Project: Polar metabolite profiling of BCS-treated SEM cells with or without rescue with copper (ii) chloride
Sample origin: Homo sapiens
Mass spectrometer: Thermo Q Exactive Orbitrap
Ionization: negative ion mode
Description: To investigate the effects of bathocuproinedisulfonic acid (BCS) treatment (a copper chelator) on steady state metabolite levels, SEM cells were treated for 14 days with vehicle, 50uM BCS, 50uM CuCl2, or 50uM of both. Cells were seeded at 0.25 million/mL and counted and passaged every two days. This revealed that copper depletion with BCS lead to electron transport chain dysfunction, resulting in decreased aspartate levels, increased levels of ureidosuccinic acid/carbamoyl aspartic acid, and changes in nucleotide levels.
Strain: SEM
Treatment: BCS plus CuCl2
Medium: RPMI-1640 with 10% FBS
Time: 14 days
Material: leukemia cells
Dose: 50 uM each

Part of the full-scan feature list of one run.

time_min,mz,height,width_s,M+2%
4.96,255.981,2.6e6,20,-
4.96,189.979,2.4e6,16,-
4.98,395.000,7.6e6,12,-
4.98,260.969,4.4e6,6,-
4.98,352.981,3.4e6,15,-
4.98,353.974,2.9e6,9,-
4.98,88.106,2.8e6,15,-
5.00,277.991,4.0e6,15,-
5.01,87.885,2.3e7,16,-
5.01,215.995,9.3e6,98,-
5.01,306.967,4.2e6,12,-
5.01,795.940,3.4e6,6,-
5.03,139.989,2.8e7,9,-
5.03,140.982,2.2e7,12,-
5.03,258.088,8.7e6,7,-
5.03,214.987,5.7e6,20,-
5.03,305.970,5.6e6,61,-
5.03,170.991,3.3e6,16,-
5.03,88.107,2.2e6,6,-
5.03,208.974,2.0e6,7,-
5.05,307.022,2.2e6,7,-
5.06,110.991,6.4e7,6,-
5.06,153.992,1.0e7,7,-
5.06,153.991,8.5e6,6,-
5.06,138.002,4.2e6,67,-
5.06,154.996,3.3e6,6,-
5.06,198.986,2.4e6,13,-
5.08,168.984,1.7e7,114,-
5.08,199.983,1.6e7,105,-
5.08,257.963,1.1e7,105,-
5.08,177.979,5.2e6,99,-
5.08,235.977,3.9e6,37,-
5.08,232.986,3.7e6,14,-
5.08,75.009,2.4e6,10,-
5.08,205.982,2.2e6,16,-
5.08,263.972,2.1e6,10,-
5.08,247.977,2.0e6,4,-
5.13,197.481,6.0e6,51,-
5.13,154.996,2.9e6,7,-
5.13,218.990,2.5e6,6,-
5.13,228.008,2.2e6,15,-
5.15,394.923,1.5e7,73,-
5.15,278.983,3.7e6,51,-
5.15,258.100,3.6e6,9,-
5.15,153.992,1.2e7,17,-
5.15,202.987,3.4e6,19,-
5.18,138.020,4.9e7,32,-
5.18,197.977,5.6e6,33,-
5.18,134.007,4.2e6,79,-
5.20,199.010,2.1e7,105,-
5.20,154.985,1.1e7,64,-
5.20,308.990,7.7e6,103,-
5.20,258.096,7.2e6,7,-
5.22,261.995,5.0e6,40,-
5.23,147.030,8.7e6,12,-
5.23,214.995,4.0e6,6,-
5.23,207.982,2.8e6,6,-
5.23,155.976,2.7e6,7,-
5.23,124.987,2.5e6,7,-
5.23,205.982,2.4e6,6,-
5.23,164.018,2.2e6,9,-
5.25,257.937,3.3e6,17,-
5.25,154.996,2.9e6,15,-
5.25,255.981,2.8e6,32,-
5.27,258.010,1.1e7,78,-
5.27,258.004,8.7e6,92,-
5.27,398.966,7.3e6,89,-
5.27,241.974,2.5e6,6,-
5.30,257.981,3.2e9,109,-
5.30,110.991,7.1e7,6,-
5.30,275.980,7.0e7,108,-
5.30,273.976,6.6e7,108,-
5.30,139.989,3.2e7,19,-
5.30,205.987,2.9e7,109,-
5.30,87.885,2.5e7,15,-
5.30,227.005,2.2e7,94,-
5.30,123.999,1.0e7,89,-
5.30,87.997,7.2e6,9,-
5.30,106.996,5.0e6,41,-
5.30,88.107,3.3e6,20,-
5.32,259.984,3.9e8,108,-
5.32,169.992,3.6e8,106,-
5.32,197.987,3.5e8,106,-
5.32,232.974,3.7e7,103,-
5.32,261.980,3.4e7,102,-
5.32,394.992,1.8e7,34,-
5.32,245.982,1.6e7,100,-
5.32,171.988,1.5e7,105,-
5.34,258.018,4.4e6,93,-
5.35,260.992,3.4e7,92,-
5.35,204.979,1.0e7,103,-
5.35,188.984,3.5e6,19,-
5.35,214.995,3.2e6,6,-
5.35,140.990,2.3e6,7,-
5.35,306.842,2.0e6,5,-
5.37,110.991,6.5e7,7,-
5.37,217.987,1.5e7,112,-
5.37,228.979,8.1e6,42,-
5.37,256.973,5.9e6,25,-
5.37,261.990,2.9e6,13,-
